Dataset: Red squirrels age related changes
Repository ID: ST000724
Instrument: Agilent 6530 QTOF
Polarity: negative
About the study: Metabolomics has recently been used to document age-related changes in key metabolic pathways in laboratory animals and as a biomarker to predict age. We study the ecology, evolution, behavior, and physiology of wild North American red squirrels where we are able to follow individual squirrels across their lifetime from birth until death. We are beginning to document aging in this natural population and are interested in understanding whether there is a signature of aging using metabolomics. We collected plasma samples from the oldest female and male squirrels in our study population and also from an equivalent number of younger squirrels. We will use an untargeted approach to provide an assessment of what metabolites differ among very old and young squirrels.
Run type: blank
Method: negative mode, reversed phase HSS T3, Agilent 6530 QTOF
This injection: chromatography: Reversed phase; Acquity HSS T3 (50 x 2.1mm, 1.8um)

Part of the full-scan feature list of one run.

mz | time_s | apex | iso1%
380.258 | 1323 | 1.2e4 | 41
500.279 | 1324 | 7.0e4 | 26
524.279 | 1324 | 2.5e4 | -
144.923 | 1325 | 1.0e4 | 16
130.944 | 1325 | 3.6e4 | 14
100.934 | 1325 | 2.7e4 | -
116.928 | 1325 | 1.3e4 | -
313.239 | 1326 | 1.2e4 | 22
297.243 | 1326 | 2.6e4 | 22
225.186 | 1327 | 2.4e4 | 16
632.319 | 1327 | 2.7e4 | 31
554.303 | 1328 | 8.7e4 | 28
564.332 | 1328 | 1.0e6 | 30
504.310 | 1328 | 1.2e4 | -
588.332 | 1329 | 2.4e5 | 31
612.331 | 1329 | 3.4e4 | 35
578.303 | 1329 | 1.6e4 | 33
341.213 | 1329 | 9.5e3 | 22
476.280 | 1330 | 3.7e5 | 25
500.280 | 1330 | 2.2e5 | 27
524.279 | 1330 | 9.5e4 | 29
995.612 | 1330 | 2.8e4 | 56
249.185 | 1330 | 9.8e3 | 21
971.611 | 1331 | 1.8e4 | 55
295.228 | 1331 | 1.3e4 | 20
540.332 | 1332 | 6.2e5 | 28
530.303 | 1332 | 6.2e4 | 27
225.186 | 1332 | 1.1e4 | 15
452.279 | 1332 | 2.2e4 | -
608.319 | 1332 | 2.0e4 | -
552.331 | 1333 | 1.6e4 | 32
299.259 | 1333 | 5.2e4 | 19
590.347 | 1334 | 4.0e4 | 33
130.944 | 1335 | 3.4e4 | 13
144.923 | 1335 | 9.6e3 | 18
100.934 | 1336 | 2.5e4 | 12
608.319 | 1337 | 2.7e4 | 33
614.346 | 1337 | 1.4e4 | 40
530.303 | 1337 | 9.0e4 | 27
365.269 | 1338 | 1.7e4 | 26
540.332 | 1338 | 1.2e6 | 28
526.294 | 1339 | 2.2e4 | 29
400.213 | 1339 | 2.0e4 | -
480.311 | 1339 | 1.5e4 | -
452.279 | 1340 | 1.8e5 | 23
275.201 | 1340 | 1.6e4 | 20
947.611 | 1340 | 1.3e4 | 50
478.294 | 1341 | 3.0e4 | -
590.348 | 1341 | 1.0e5 | 33
502.295 | 1341 | 2.0e4 | -
580.318 | 1341 | 1.1e4 | 34
481.350 | 1342 | 1.3e4 | 28
251.202 | 1342 | 1.8e4 | 17
365.270 | 1343 | 1.1e4 | 25
614.346 | 1343 | 1.3e4 | 39
116.928 | 1344 | 9.5e3 | -
526.296 | 1344 | 9.7e3 | -
463.341 | 1345 | 1.6e4 | 32
634.336 | 1345 | 2.5e4 | 34
566.349 | 1346 | 8.0e5 | 30
556.320 | 1346 | 7.6e4 | 29
506.328 | 1346 | 9.7e3 | -
478.295 | 1347 | 2.0e5 | 25
297.243 | 1348 | 2.0e4 | 20
271.228 | 1349 | 7.7e4 | 18
227.202 | 1350 | 1.7e5 | 15
524.337 | 1350 | 6.7e4 | 29
295.190 | 1350 | 3.2e4 | -
483.369 | 1350 | 1.7e4 | 36
477.393 | 1350 | 1.4e4 | -
748.551 | 1350 | 1.3e4 | 46
514.309 | 1350 | 1.0e4 | 31
467.372 | 1350 | 9.5e3 | -
538.335 | 1350 | 1.8e4 | -
327.127 | 1350 | 1.7e4 | 32
616.362 | 1350 | 1.3e4 | 36
346.101 | 1350 | 1.1e4 | -
573.492 | 1350 | 9.7e3 | 45
559.476 | 1350 | 9.2e3 | 45
436.284 | 1351 | 5.6e4 | -
554.347 | 1351 | 9.8e4 | 29
544.317 | 1351 | 1.6e4 | -
389.252 | 1351 | 9.9e3 | -
301.218 | 1353 | 2.0e5 | 20
337.192 | 1353 | 1.0e4 | 22
526.352 | 1353 | 7.2e4 | 29
516.323 | 1353 | 1.3e4 | -
758.570 | 1353 | 1.1e4 | 47
277.218 | 1354 | 3.8e5 | 19
345.206 | 1354 | 2.7e4 | 22
592.362 | 1354 | 2.1e4 | 33
377.143 | 1354 | 2.0e4 | 36
396.117 | 1354 | 1.3e4 | 29
577.423 | 1354 | 1.2e4 | 38
638.365 | 1354 | 1.2e4 | 63
609.489 | 1354 | 1.1e4 | 48
485.382 | 1354 | 1.0e4 | 30
437.328 | 1354 | 1.5e4 | -
517.389 | 1355 | 2.7e4 | 35
465.358 | 1355 | 2.4e4 | 33
509.384 | 1355 | 1.1e4 | 35
568.364 | 1356 | 2.1e5 | 29
391.288 | 1356 | 3.8e4 | 29
558.334 | 1356 | 3.2e4 | 31
462.301 | 1356 | 2.3e4 | -
636.355 | 1356 | 1.3e4 | 33
417.302 | 1356 | 1.1e4 | 28
253.218 | 1357 | 3.9e5 | 17
311.169 | 1357 | 9.9e4 | 19
321.205 | 1357 | 4.1e4 | 19
480.311 | 1357 | 2.2e4 | -
529.424 | 1357 | 2.0e4 | 38
776.581 | 1357 | 1.8e4 | 50
590.366 | 1357 | 1.8e4 | -
299.224 | 1357 | 1.7e4 | 18
599.508 | 1357 | 1.6e4 | 46
634.390 | 1357 | 1.2e4 | 50
591.377 | 1357 | 1.0e4 | -
130.944 | 1358 | 3.9e4 | 14
100.934 | 1358 | 2.5e4 | -
353.144 | 1358 | 2.1e4 | 33
372.117 | 1358 | 1.6e4 | 29
585.492 | 1358 | 1.5e4 | 43
381.260 | 1358 | 1.1e4 | 27
552.368 | 1359 | 5.2e4 | 31
367.247 | 1359 | 1.3e4 | 26
489.358 | 1360 | 2.0e4 | 36
636.351 | 1361 | 2.5e4 | 31
558.334 | 1361 | 6.1e4 | 29
431.316 | 1361 | 9.3e3 | 32
568.363 | 1362 | 7.5e5 | 30
480.311 | 1362 | 2.1e5 | 25
241.217 | 1362 | 1.4e4 | 22
850.597 | 1363 | 2.9e4 | 50
327.234 | 1364 | 4.5e5 | 22
826.597 | 1364 | 2.6e4 | 49
395.221 | 1364 | 1.7e4 | 26
659.507 | 1364 | 1.1e4 | 48
511.400 | 1364 | 2.2e4 | 35
653.455 | 1364 | 1.8e4 | 49
403.158 | 1364 | 1.1e4 | 39
303.233 | 1365 | 1.1e6 | 21
339.209 | 1365 | 1.2e5 | 21
363.209 | 1365 | 4.3e4 | 24
371.221 | 1365 | 4.2e4 | 24
629.455 | 1365 | 2.4e4 | 48
439.345 | 1365 | 2.3e4 | 31
635.509 | 1365 | 2.3e4 | 44
361.192 | 1365 | 1.4e4 | 20
666.397 | 1365 | 1.2e4 | 63
422.132 | 1365 | 1.0e4 | -
465.357 | 1365 | 4.1e4 | 29
443.317 | 1365 | 3.4e4 | 29
605.454 | 1365 | 3.3e4 | 42
419.317 | 1365 | 2.5e4 | 29
802.596 | 1365 | 1.6e4 | 52
649.518 | 1365 | 9.5e3 | 46
279.234 | 1366 | 2.5e6 | 21
315.210 | 1366 | 1.8e5 | 19
311.169 | 1366 | 1.7e5 | 18
347.221 | 1366 | 7.9e4 | 21
398.132 | 1366 | 6.8e4 | 31
581.455 | 1366 | 5.4e4 | 40
379.158 | 1366 | 4.4e4 | 38
367.245 | 1366 | 4.0e4 | 25
100.934 | 1366 | 3.9e4 | -
377.273 | 1366 | 3.8e4 | 30
325.236 | 1366 | 3.7e4 | 22
625.523 | 1366 | 3.3e4 | 44
642.396 | 1366 | 2.7e4 | 61
116.928 | 1366 | 2.5e4 | -
612.510 | 1366 | 2.3e4 | -
535.400 | 1366 | 1.9e4 | 37
440.077 | 1366 | 1.4e4 | -
442.073 | 1366 | 1.3e4 | 20
452.186 | 1366 | 1.2e4 | 43
392.291 | 1366 | 1.1e4 | -
130.944 | 1366 | 5.5e4 | 14
463.341 | 1366 | 3.0e4 | 29
337.192 | 1366 | 2.0e4 | 21
686.421 | 1366 | 1.6e4 | 52
515.374 | 1366 | 1.5e4 | 38
649.444 | 1366 | 1.4e4 | 41
267.233 | 1368 | 2.2e4 | 19
509.384 | 1369 | 1.3e4 | 34
464.318 | 1370 | 2.9e4 | -
421.332 | 1370 | 2.0e4 | 29
329.249 | 1370 | 7.2e4 | 24
299.259 | 1371 | 1.0e4 | 21
537.418 | 1372 | 2.1e5 | 33
559.398 | 1372 | 2.7e4 | 37
369.242 | 1372 | 1.6e4 | 26
539.433 | 1373 | 2.0e5 | 33
587.504 | 1373 | 1.9e4 | 49
561.414 | 1373 | 1.7e4 | 39
255.233 | 1373 | 1.2e6 | 17
445.334 | 1373 | 3.2e5 | 29
305.249 | 1373 | 1.7e5 | 22
301.238 | 1373 | 7.0e4 | 17
517.390 | 1373 | 6.3e4 | 36
381.260 | 1373 | 6.0e4 | 24
374.133 | 1373 | 5.8e4 | 30
323.221 | 1373 | 4.4e4 | 19
391.288 | 1373 | 4.2e4 | -
601.521 | 1373 | 4.1e4 | 40
511.467 | 1373 | 3.8e4 | 32
291.210 | 1373 | 3.5e4 | 19
355.159 | 1373 | 3.0e4 | 36
565.448 | 1373 | 2.8e4 | 38
533.453 | 1373 | 2.7e4 | 35
589.450 | 1373 | 2.3e4 | 41
116.928 | 1373 | 2.2e4 | -
433.333 | 1373 | 2.1e4 | 34
341.227 | 1373 | 2.1e4 | 22
481.316 | 1373 | 2.0e4 | 35
313.188 | 1373 | 1.9e4 | 19
594.397 | 1373 | 1.9e4 | -
638.423 | 1373 | 1.7e4 | 57
428.188 | 1373 | 1.4e4 | 40
515.367 | 1373 | 1.2e4 | 36
459.347 | 1373 | 1.2e4 | 35
609.473 | 1373 | 1.0e4 | 41
467.375 | 1374 | 2.1e5 | 29
511.402 | 1374 | 3.3e4 | 33
489.357 | 1374 | 2.1e4 | 36
365.226 | 1374 | 1.6e4 | 25
594.475 | 1374 | 1.6e4 | -
591.464 | 1377 | 1.3e5 | 37
573.453 | 1377 | 5.0e4 | 41
613.451 | 1377 | 2.0e4 | 37
411.348 | 1377 | 1.3e4 | 28
281.249 | 1378 | 3.0e6 | 21
317.226 | 1378 | 2.0e5 | 19
447.349 | 1378 | 1.2e5 | 30
349.237 | 1378 | 8.2e4 | 21
327.257 | 1378 | 7.9e4 | 22
400.149 | 1378 | 7.6e4 | 31
585.487 | 1378 | 6.4e4 | 39
563.503 | 1378 | 6.3e4 | 38
627.539 | 1378 | 5.6e4 | 46
381.174 | 1378 | 4.5e4 | 37
885.552 | 1378 | 4.3e4 | 53
646.428 | 1378 | 2.9e4 | 62
465.359 | 1378 | 2.8e4 | 34
423.348 | 1378 | 2.8e4 | 26
690.454 | 1378 | 2.7e4 | 55
339.207 | 1378 | 2.6e4 | 21
491.373 | 1378 | 2.5e4 | 29
435.348 | 1378 | 1.9e4 | 30
861.551 | 1378 | 1.9e4 | 52
454.203 | 1378 | 1.7e4 | 36
522.287 | 1378 | 1.5e4 | 33
653.473 | 1378 | 1.5e4 | 42
521.420 | 1378 | 1.4e4 | 37
442.094 | 1378 | 1.3e4 | 25
325.185 | 1378 | 1.3e4 | 21
469.351 | 1378 | 1.1e4 | -
471.345 | 1378 | 1.1e4 | 34
438.140 | 1378 | 1.0e4 | 29
449.363 | 1378 | 3.0e4 | 27
519.405 | 1378 | 2.6e4 | 36
567.463 | 1378 | 2.2e4 | 38
393.283 | 1378 | 1.1e4 | 19
463.303 | 1378 | 9.6e3 | 38
473.364 | 1379 | 3.0e4 | 34
331.264 | 1380 | 3.8e4 | 24
493.390 | 1380 | 3.2e4 | 32
575.467 | 1382 | 1.6e4 | 39
269.249 | 1383 | 1.3e4 | 21
425.365 | 1384 | 4.0e4 | 29
307.264 | 1384 | 2.2e4 | 23
593.481 | 1385 | 3.3e5 | 38
615.461 | 1385 | 3.6e4 | 40
693.405 | 1385 | 1.4e4 | 49
495.406 | 1390 | 3.6e4 | 32
451.379 | 1392 | 1.0e4 | 30
595.496 | 1392 | 3.0e5 | 38
617.476 | 1392 | 2.7e4 | 38
690.416 | 1392 | 1.8e4 | 52
475.379 | 1392 | 1.0e4 | 35
501.395 | 1393 | 2.5e4 | 38
521.421 | 1393 | 1.9e4 | 37
573.453 | 1393 | 3.3e4 | 39
694.485 | 1394 | 2.5e4 | 56
456.219 | 1394 | 1.5e4 | 41
283.265 | 1394 | 3.8e5 | 19
402.164 | 1394 | 4.1e4 | 31
383.190 | 1394 | 3.4e4 | 36
351.252 | 1394 | 3.4e4 | 24
319.241 | 1394 | 2.4e4 | 24
589.517 | 1394 | 2.1e4 | 36
650.459 | 1394 | 2.0e4 | 68
329.270 | 1394 | 1.6e4 | 22
341.223 | 1394 | 1.3e4 | 20
818.555 | 1396 | 2.8e4 | 48
283.109 | 1398 | 1.6e4 | 21
309.280 | 1399 | 3.1e4 | 21
355.285 | 1399 | 1.1e4 | 27
842.555 | 1400 | 1.2e4 | 51
591.433 | 1403 | 1.5e4 | -
521.422 | 1403 | 1.3e4 | 33
421.227 | 1404 | 1.0e5 | 22
595.495 | 1404 | 6.1e4 | 39
575.468 | 1404 | 4.2e4 | 38
573.453 | 1404 | 3.3e4 | -
503.411 | 1404 | 2.5e4 | 34
549.453 | 1404 | 2.3e4 | 40
577.483 | 1404 | 1.8e4 | 31
144.923 | 1404 | 1.4e4 | 14
579.499 | 1404 | 1.1e4 | 37
593.476 | 1404 | 1.1e4 | 39
477.395 | 1404 | 1.1e4 | 35
717.518 | 1404 | 1.0e4 | 44
846.586 | 1415 | 1.8e4 | 48
719.537 | 1420 | 1.4e5 | 43
709.507 | 1420 | 2.4e4 | 41
787.523 | 1420 | 2.0e4 | 45
311.295 | 1420 | 1.0e4 | 20
745.552 | 1426 | 1.7e5 | 44
735.521 | 1426 | 2.6e4 | 41
813.538 | 1426 | 2.3e4 | 47
906.617 | 1427 | 2.8e4 | 51
896.589 | 1428 | 1.3e4 | 52
557.458 | 1429 | 2.5e4 | 39
733.552 | 1432 | 6.8e4 | 44
801.538 | 1432 | 1.3e4 | 45
723.523 | 1432 | 1.2e4 | 43
446.376 | 1434 | 1.2e4 | 28
798.529 | 1435 | 1.1e4 | 52
774.529 | 1437 | 3.4e4 | 47
744.564 | 1438 | 3.2e4 | 52
734.535 | 1438 | 2.8e4 | 48
325.184 | 1440 | 3.3e4 | 21
217.952 | 1442 | 1.4e4 | 17
800.545 | 1443 | 3.0e4 | 49
815.552 | 1444 | 2.2e4 | 53
737.537 | 1445 | 2.8e4 | 47
659.514 | 1445 | 2.0e4 | 41
580.494 | 1445 | 1.4e4 | 43
747.568 | 1445 | 3.6e5 | 44
824.545 | 1447 | 4.3e4 | 53
850.561 | 1450 | 3.7e4 | 52
750.532 | 1450 | 1.4e4 | 42
788.975 | 1450 | 9.3e3 | 22
788.545 | 1451 | 1.5e4 | 50
826.562 | 1453 | 1.0e5 | 48
894.548 | 1453 | 1.5e4 | 47
816.533 | 1453 | 1.2e4 | 47
773.582 | 1454 | 6.0e4 | 49
841.567 | 1454 | 1.0e4 | 55
776.546 | 1457 | 5.7e4 | 45
844.533 | 1457 | 1.1e4 | 49
217.952 | 1458 | 1.4e4 | 18
749.582 | 1459 | 2.3e4 | 42
850.563 | 1460 | 1.6e5 | 51
840.533 | 1461 | 1.4e4 | 53
762.511 | 1461 | 5.1e4 | 46
918.549 | 1461 | 1.7e4 | 52
894.549 | 1463 | 1.3e4 | 60
720.498 | 1463 | 1.1e4 | 52
826.563 | 1464 | 3.0e5 | 50
816.533 | 1464 | 2.0e4 | 48
738.510 | 1466 | 2.1e5 | 44
802.563 | 1468 | 4.4e5 | 46
714.510 | 1468 | 2.0e5 | 42
792.533 | 1469 | 2.4e4 | 48
746.514 | 1469 | 2.4e4 | 50
788.524 | 1469 | 2.2e4 | 55
582.511 | 1469 | 9.7e4 | 38
572.482 | 1469 | 1.1e4 | 37
870.548 | 1471 | 1.3e4 | 50
852.577 | 1473 | 8.8e4 | 50
920.563 | 1473 | 9.4e3 | 63
217.952 | 1473 | 1.2e4 | 21
764.524 | 1474 | 2.7e4 | 48
896.564 | 1478 | 1.5e4 | 52
746.514 | 1480 | 3.1e5 | 48
608.526 | 1480 | 2.6e4 | 38
687.544 | 1480 | 1.1e4 | 47
828.578 | 1481 | 2.4e5 | 49
740.524 | 1481 | 1.9e5 | 45
775.597 | 1481 | 6.0e4 | 51
818.549 | 1481 | 2.0e4 | 49
833.520 | 1481 | 4.3e4 | 47
542.289 | 1481 | 1.3e4 | 41
734.513 | 1481 | 1.2e4 | 47
764.525 | 1482 | 2.1e5 | 48
112.986 | 1482 | 6.4e4 | 3
852.576 | 1482 | 5.1e4 | 52
861.550 | 1482 | 3.8e4 | 51
885.550 | 1482 | 3.3e4 | 54
465.305 | 1482 | 1.4e4 | 35
857.520 | 1482 | 1.3e4 | 57
728.530 | 1482 | 1.2e4 | 48
810.566 | 1482 | 4.2e4 | 48
144.923 | 1482 | 2.0e4 | 19
485.273 | 1482 | 1.2e4 | -
870.450 | 1482 | 9.6e3 | 49
722.515 | 1483 | 1.7e6 | 48
325.184 | 1483 | 3.9e4 | 20
